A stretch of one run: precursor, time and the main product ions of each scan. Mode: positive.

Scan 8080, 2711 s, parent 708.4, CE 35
691.4:32 690.6:37 689.5:36 639.5:39 638.9:46 539.1:65 499.2:26 395.4:100 365.4:19 355.3:21

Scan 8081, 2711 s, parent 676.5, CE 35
658.4:100 657.5:20 645.0:15 622.9:14 534.8:18 532.6:13 522.6:16 504.3:22 493.6:14 479.1:14

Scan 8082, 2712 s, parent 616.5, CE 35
599.3:100 598.4:44 580.2:3 539.6:2 511.2:4 459.3:6 273.0:5 265.1:3 229.1:3 221.2:3

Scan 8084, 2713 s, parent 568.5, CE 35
551.3:2 549.4:2 394.4:2 369.4:24 368.4:100 311.4:10

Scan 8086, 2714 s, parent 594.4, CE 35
575.3:2 184.2:100

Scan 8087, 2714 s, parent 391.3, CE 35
373.2:100 355.3:13 345.4:11 335.3:22 307.2:10 299.2:9 293.2:10 279.0:14 209.2:10 149.0:16

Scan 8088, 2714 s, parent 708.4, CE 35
690.8:60 689.9:43 663.0:39 639.2:67 562.6:24 539.1:100 499.4:40 395.2:85 365.4:21 355.2:33

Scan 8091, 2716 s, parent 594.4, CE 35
184.1:100

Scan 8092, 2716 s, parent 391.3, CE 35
373.3:100 355.3:12 345.3:11 335.2:19 317.2:9 299.1:10 291.1:9 279.0:9 235.2:8 149.1:12

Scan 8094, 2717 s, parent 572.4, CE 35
555.1:100 467.2:2 415.3:3 309.1:2 273.1:3

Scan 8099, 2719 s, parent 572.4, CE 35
555.2:100 415.3:4 273.0:3

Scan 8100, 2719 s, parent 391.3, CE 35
373.2:100 355.3:12 345.3:9 335.3:16 317.2:8 293.3:9 291.1:9 279.3:11 251.3:8 149.1:16

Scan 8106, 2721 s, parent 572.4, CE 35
555.1:100 511.3:2 467.2:2 415.3:5 272.9:3 221.1:2

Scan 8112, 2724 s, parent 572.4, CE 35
555.3:100 554.6:12 415.2:5 273.1:3 229.3:3

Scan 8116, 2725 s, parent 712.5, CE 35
694.5:31 693.5:23 676.6:19 636.4:100 607.4:12 550.1:22 536.7:7 496.3:14 478.3:9 456.4:8

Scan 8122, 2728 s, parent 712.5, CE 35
703.6:10 702.7:9 694.3:21 693.3:21 647.0:9 636.4:100 607.0:30 550.4:15 496.3:19 222.2:9

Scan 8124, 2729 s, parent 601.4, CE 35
583.4:100 565.3:14 527.4:5 509.5:13 491.3:5 349.3:25 309.3:16 293.3:6 275.3:11 257.2:7

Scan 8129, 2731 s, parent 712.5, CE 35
694.6:35 693.5:22 676.7:29 636.5:100 607.2:26 515.3:12 496.3:31 477.4:12 456.4:14 222.2:15

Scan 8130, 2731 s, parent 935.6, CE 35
917.5:5 916.8:3 899.5:3 773.5:100 755.5:8 737.5:4 719.5:3 623.4:3 611.5:51 593.6:3

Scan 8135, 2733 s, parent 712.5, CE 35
694.4:70 693.3:22 636.3:100 635.7:23 608.5:19 579.1:15 571.3:21 550.3:23 467.6:20 456.3:20

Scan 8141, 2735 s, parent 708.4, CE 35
690.5:10 639.4:19 638.7:16 523.1:9 499.2:61 495.0:19 371.3:12 355.2:100 315.9:19 229.1:9

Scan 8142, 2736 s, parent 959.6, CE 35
941.6:5 923.6:4 797.5:100 779.5:11 761.4:6 743.7:4 663.2:4 635.5:60 633.5:3 543.4:3

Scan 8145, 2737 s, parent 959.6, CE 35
941.4:9 923.4:4 797.5:100 796.9:7 779.5:9 761.5:6 743.5:4 663.2:5 635.4:68 617.5:5

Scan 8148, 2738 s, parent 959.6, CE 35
942.5:8 924.5:5 798.5:100 797.6:22 780.4:9 762.5:6 636.5:42 635.8:24 635.0:10 618.5:4

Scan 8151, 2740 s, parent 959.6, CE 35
941.5:7 923.5:4 797.5:100 779.5:9 761.4:5 725.5:4 663.1:3 647.6:4 635.4:60 617.4:3

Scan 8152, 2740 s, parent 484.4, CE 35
467.2:100

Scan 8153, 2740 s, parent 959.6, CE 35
942.8:6 942.0:9 924.5:5 798.5:100 797.7:48 796.9:7 780.5:11 762.6:6 636.5:58 635.4:38

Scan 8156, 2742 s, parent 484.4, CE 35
468.2:21 467.2:100 465.3:2 327.2:2

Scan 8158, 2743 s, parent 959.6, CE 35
941.6:8 923.4:5 797.5:100 796.8:10 779.4:11 761.5:5 743.4:5 663.2:5 635.5:74 543.5:4

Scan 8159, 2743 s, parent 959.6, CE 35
942.4:13 798.4:100 797.4:25 780.6:8 779.9:4 762.5:9 664.3:4 636.5:63 635.4:20 544.6:4

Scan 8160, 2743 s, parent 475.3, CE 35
457.2:33 439.1:6 385.2:5 355.2:3 313.3:100 257.1:2 239.1:4 201.0:2

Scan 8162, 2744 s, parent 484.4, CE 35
468.3:22 467.2:100 466.6:9 327.2:3

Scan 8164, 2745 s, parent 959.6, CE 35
941.4:10 923.4:6 797.4:100 779.4:6 761.3:5 662.9:4 635.4:61 633.6:3 617.5:4 543.4:4

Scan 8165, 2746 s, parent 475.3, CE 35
457.2:30 439.1:6 385.2:4 383.2:2 355.3:3 341.4:2 313.3:100 239.2:3 201.1:2 183.1:2

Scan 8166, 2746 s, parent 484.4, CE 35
468.3:100 467.6:18

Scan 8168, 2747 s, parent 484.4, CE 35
468.2:19 467.1:100 327.2:3

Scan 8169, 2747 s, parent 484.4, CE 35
468.3:100 467.6:15 327.3:2

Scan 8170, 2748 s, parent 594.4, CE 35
576.3:4 411.1:2 356.2:3 184.1:100

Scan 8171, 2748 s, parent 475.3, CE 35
457.3:33 439.3:4 385.2:7 383.4:2 355.3:4 313.3:100 257.3:3 239.1:4 201.1:3 183.2:3

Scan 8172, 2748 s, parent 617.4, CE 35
599.3:100 598.6:9 581.4:22 537.4:5 525.4:8 427.5:6 409.1:8 391.4:12 221.1:16 181.1:7

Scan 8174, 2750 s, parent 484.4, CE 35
468.2:22 467.2:100 465.2:2 327.2:3 273.1:3

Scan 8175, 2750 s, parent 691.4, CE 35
673.6:5 673.0:2 655.4:5 637.4:3 529.4:100 527.4:4 511.3:5

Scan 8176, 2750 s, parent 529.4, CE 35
511.3:100 501.4:3 493.5:6 455.5:12 445.2:3 437.4:80 431.3:3 419.3:21 413.4:3 353.3:4

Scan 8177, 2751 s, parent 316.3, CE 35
299.1:4 298.3:20 255.3:61 106.0:100

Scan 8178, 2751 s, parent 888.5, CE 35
870.5:89 869.5:74 852.9:38 851.9:44 801.8:46 725.9:100 577.5:50 553.4:60 551.5:72 515.5:58

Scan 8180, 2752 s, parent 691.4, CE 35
673.5:8 672.7:2 655.3:6 637.3:3 530.4:25 529.4:100 527.4:4 511.4:5

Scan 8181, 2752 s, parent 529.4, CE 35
511.3:100 501.5:3 493.5:6 475.5:3 473.3:4 455.4:12 437.4:76 419.3:17 353.3:3 339.4:3

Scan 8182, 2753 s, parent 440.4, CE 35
423.1:100

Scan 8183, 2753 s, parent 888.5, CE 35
870.8:44 852.3:61 771.3:26 760.7:29 726.3:100 708.5:32 590.5:28 577.6:39 535.3:34 515.3:35

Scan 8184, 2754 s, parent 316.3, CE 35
299.1:2 298.3:21 255.3:69 106.2:100

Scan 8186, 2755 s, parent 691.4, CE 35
674.5:3 673.3:10 655.4:5 637.4:3 530.4:25 529.4:100 527.4:4 511.3:5

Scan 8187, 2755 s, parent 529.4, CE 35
511.4:100 501.4:3 493.4:6 473.4:3 455.4:13 445.3:2 437.4:74 431.4:2 419.3:18 353.3:3

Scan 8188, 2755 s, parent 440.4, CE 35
423.1:100

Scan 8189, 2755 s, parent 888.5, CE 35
870.3:65 852.5:26 811.5:28 788.4:26 774.3:23 726.5:100 708.7:27 577.4:47 553.4:38 551.4:36

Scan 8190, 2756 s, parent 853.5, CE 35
835.4:11 817.4:7 765.4:3 691.4:100 673.4:12 655.4:6 637.5:5 571.3:4 529.5:71 527.3:4

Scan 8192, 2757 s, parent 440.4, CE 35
424.2:15 423.2:100

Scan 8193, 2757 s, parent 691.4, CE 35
673.5:6 655.5:6 637.4:3 529.4:100 527.4:4 511.5:4

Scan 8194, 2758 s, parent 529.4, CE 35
511.4:100 501.4:3 493.4:6 475.3:2 473.4:3 455.3:10 445.4:3 437.3:73 431.4:3 419.4:17

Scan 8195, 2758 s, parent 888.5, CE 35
870.4:89 869.6:46 787.6:31 726.3:100 708.3:45 561.5:45 553.4:53 552.4:52 551.6:25 535.2:36

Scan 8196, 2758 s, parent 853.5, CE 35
835.5:11 817.3:5 799.4:3 765.4:3 691.4:100 690.8:7 673.4:12 655.4:9 637.2:4 529.4:62

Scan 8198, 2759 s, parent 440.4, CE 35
424.2:12 423.1:100

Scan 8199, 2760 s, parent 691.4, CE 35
673.5:7 655.3:5 637.3:3 529.4:100 527.5:4 511.4:5

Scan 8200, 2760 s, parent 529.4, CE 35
511.4:100 501.3:3 493.4:6 475.4:2 473.4:3 455.4:13 445.5:3 437.3:79 431.4:3 419.3:20

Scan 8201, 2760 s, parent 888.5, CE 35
870.5:100 726.0:55 708.7:22 627.0:14 611.5:14 593.7:15 587.5:16 577.6:15 358.3:20 311.4:15

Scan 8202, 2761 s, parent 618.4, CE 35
600.4:83 599.3:31 582.2:100 490.3:21 414.4:15 383.2:25 291.0:13 255.3:24 233.2:17 221.2:26

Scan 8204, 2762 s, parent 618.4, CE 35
600.4:91 599.4:100 598.6:37 582.3:89 581.4:37 490.2:33 414.3:30 383.2:32 233.2:34 221.1:53

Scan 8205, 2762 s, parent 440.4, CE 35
423.2:100

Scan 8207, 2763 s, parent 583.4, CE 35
565.3:100 547.6:10 525.4:4 491.2:16 483.4:6 415.4:5 375.4:4 361.3:6 233.2:5 221.3:8

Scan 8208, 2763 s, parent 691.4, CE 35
673.4:10 655.5:6 637.6:3 529.4:100 527.5:5 511.4:6

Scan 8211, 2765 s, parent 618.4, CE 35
600.4:72 599.4:38 582.3:100 490.3:27 414.3:23 383.3:26 360.3:14 255.3:23 233.1:24 221.2:29

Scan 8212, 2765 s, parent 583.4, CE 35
565.4:100 564.7:23 547.4:14 525.4:7 491.3:19 415.4:5 375.3:7 361.3:6 233.3:5 221.1:9

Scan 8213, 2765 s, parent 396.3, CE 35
379.2:100

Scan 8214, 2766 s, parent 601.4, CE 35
584.5:100 583.8:59 566.3:32 522.5:8 510.3:15 492.3:7 416.4:9 233.2:8 225.4:8 222.2:9

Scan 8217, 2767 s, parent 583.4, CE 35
565.5:100 564.7:23 547.5:15 525.5:6 509.4:6 491.4:20 483.3:6 415.4:6 375.3:7 221.1:11

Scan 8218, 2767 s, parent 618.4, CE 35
600.5:66 599.5:22 582.2:100 490.4:27 414.3:23 383.5:16 255.3:15 233.1:26 225.1:13 221.3:22

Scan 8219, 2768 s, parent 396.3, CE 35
379.2:100

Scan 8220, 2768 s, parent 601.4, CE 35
584.4:100 583.6:24 566.5:33 548.4:6 510.5:6 509.3:7 492.4:9 416.4:10 225.2:10 221.2:7

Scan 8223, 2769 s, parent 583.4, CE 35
565.4:100 564.7:19 547.4:12 525.4:5 503.4:5 491.4:14 483.5:5 361.3:5 233.3:6 221.1:8

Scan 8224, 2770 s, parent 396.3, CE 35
379.2:100

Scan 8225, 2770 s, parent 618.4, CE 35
600.4:73 599.5:27 582.3:100 490.4:27 414.3:26 383.4:31 255.3:23 233.1:32 225.1:25 221.0:23

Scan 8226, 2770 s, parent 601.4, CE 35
585.4:6 584.3:100 566.4:32 548.3:6 510.4:13 492.3:13 416.4:6 415.1:4 362.0:8 323.2:5

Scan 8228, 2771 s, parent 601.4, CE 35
583.4:100 582.6:37 581.4:20 565.4:43 564.8:15 509.4:12 491.4:13 415.4:10 233.3:13 221.2:9

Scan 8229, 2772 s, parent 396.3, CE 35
379.2:100

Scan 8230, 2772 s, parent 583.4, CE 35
565.5:100 564.8:46 547.5:15 525.4:8 503.4:6 491.4:17 490.6:8 483.4:7 361.2:9 221.2:9

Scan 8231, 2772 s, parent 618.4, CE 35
600.3:79 599.3:17 582.3:100 490.4:20 414.4:23 383.3:23 255.3:25 233.1:26 225.2:16 221.2:22

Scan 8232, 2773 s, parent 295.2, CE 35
277.1:100 179.3:5

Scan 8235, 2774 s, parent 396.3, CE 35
379.2:100

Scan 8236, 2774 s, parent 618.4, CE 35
600.4:87 599.4:25 582.5:100 581.9:31 490.3:20 414.3:29 383.3:26 255.3:22 233.2:22 221.1:30

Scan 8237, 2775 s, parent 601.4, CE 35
583.4:100 582.6:19 565.3:23 509.2:9 491.3:9 415.5:10 361.3:6 233.2:6 225.1:6 221.2:7

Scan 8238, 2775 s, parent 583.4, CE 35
565.4:100 564.5:13 547.4:13 525.3:8 491.5:18 490.8:7 415.4:5 375.4:5 361.3:6 221.2:7

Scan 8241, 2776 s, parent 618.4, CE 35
600.3:79 599.5:35 582.3:100 490.5:30 414.4:29 383.2:30 255.2:24 233.1:16 225.2:16 221.1:30

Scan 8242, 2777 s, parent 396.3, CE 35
379.3:100 378.6:14

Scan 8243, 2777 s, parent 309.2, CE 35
291.2:95 281.2:46 253.2:60 239.2:33 235.2:29 225.1:23 187.1:100 171.2:28 159.2:24 121.2:33

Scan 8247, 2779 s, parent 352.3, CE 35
335.2:100

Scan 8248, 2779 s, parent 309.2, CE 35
291.2:94 281.2:46 253.1:56 239.2:29 235.2:30 187.2:100 173.1:24 171.2:28 159.2:29 121.1:30

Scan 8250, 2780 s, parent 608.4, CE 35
590.4:4 589.5:3 184.2:100

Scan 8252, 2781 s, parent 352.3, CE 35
335.2:100

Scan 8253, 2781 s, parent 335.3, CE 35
291.2:4 273.0:6 229.1:14 195.2:100 185.0:4 177.1:20 151.0:5 133.1:29

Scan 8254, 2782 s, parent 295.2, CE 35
277.1:100 179.2:5

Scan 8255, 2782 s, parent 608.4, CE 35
590.4:3 589.3:3 184.1:100

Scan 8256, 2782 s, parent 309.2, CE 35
291.2:100 281.2:43 253.2:52 239.2:23 235.1:22 225.3:21 187.2:80 173.1:24 171.2:25 121.1:28

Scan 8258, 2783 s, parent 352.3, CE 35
336.2:3 335.2:100

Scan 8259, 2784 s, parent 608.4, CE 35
590.4:3 184.1:100

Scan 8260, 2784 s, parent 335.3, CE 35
317.3:2 291.1:4 273.1:5 229.0:14 195.2:100 185.0:5 177.1:20 151.0:4 133.0:27

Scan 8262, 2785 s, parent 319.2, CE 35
301.2:100 283.2:23 265.3:7 253.1:5 205.1:43 203.3:15 187.1:16 185.1:13 169.1:5 119.1:5

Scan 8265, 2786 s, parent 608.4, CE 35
590.4:3 184.2:100

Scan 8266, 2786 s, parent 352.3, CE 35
335.2:100

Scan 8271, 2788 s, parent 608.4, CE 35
590.3:4 184.1:100

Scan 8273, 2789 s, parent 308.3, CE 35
291.1:100

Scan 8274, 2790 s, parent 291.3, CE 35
273.2:4 263.3:2 249.3:5 235.2:7 229.1:11 221.1:5 185.1:3 151.1:100 133.1:26 89.0:16

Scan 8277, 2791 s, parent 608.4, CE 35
590.2:4 589.3:4 184.1:100

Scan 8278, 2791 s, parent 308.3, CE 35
291.1:100

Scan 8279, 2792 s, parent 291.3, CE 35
273.2:4 249.2:6 235.2:6 229.0:12 221.3:5 185.1:3 151.1:100 133.1:27 107.2:2 89.1:18

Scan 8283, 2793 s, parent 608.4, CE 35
590.4:4 184.2:100

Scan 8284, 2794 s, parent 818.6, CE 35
800.3:100 786.7:45 660.5:39 562.1:60 536.5:52 524.3:41 523.2:33 508.4:44 507.4:84 325.7:32

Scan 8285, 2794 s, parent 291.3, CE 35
273.1:5 249.3:5 235.2:6 229.2:9 221.2:5 207.3:3 151.0:100 133.2:26 107.1:2 89.0:15

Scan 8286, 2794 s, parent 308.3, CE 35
291.2:100 290.5:12

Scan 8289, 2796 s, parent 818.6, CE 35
800.5:100 799.7:47 720.3:39 687.3:41 660.3:64 656.3:51 646.8:39 553.4:33 524.4:47 523.8:44

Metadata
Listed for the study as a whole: Physcomitrium patens, blank sample
Acquired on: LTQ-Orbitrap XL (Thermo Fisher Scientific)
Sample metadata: strain: Gransden; treatment: control; organism: Physcomitrium patens
Dataset: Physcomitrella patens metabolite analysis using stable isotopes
